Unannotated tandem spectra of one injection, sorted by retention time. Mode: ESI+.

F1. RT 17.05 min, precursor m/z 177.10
57.94 25
59.93 32
91.05 31
94.90 100
100.95 41
131.09 56
135.92 77
149.02 41
161.11 31
177.13 16

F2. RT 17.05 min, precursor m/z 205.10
123.08 61
141.07 32
141.97 33
149.03 100

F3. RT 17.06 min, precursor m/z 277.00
122.98 14
217.86 10
277.11 100
277.15 30
277.17 54

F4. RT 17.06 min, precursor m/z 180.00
108.08 62
180.08 20
180.10 80
180.17 100

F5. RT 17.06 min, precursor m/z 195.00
77.04 69
95.05 58
121.03 72
123.08 22
149.06 33
163.07 63
167.07 100
195.10 72
195.12 19
195.14 38

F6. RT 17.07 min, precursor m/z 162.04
73.03 100
98.96 14
99.97 14
116.07 68
127.98 16
146.10 26
162.07 18
162.09 32
162.11 23
162.13 27

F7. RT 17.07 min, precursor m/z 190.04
131.91 75
190.16 100

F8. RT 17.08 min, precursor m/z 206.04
73.03 100

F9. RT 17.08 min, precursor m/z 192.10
192.16 100

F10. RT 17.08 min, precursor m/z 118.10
58.06 100
58.07 14
59.07 21
59.93 14
61.93 17
71.93 17
72.94 31
76.93 23
89.94 15
118.09 97

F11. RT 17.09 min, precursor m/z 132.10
61.93 11
62.93 100
71.93 7
90.90 24
103.96 12
131.93 7
131.97 10

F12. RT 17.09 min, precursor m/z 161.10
79.06 35
84.95 18
84.97 27
91.05 28
133.06 57
161.09 100

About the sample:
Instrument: ABI Sciex 5600 TripleTOF
Run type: standard
Sample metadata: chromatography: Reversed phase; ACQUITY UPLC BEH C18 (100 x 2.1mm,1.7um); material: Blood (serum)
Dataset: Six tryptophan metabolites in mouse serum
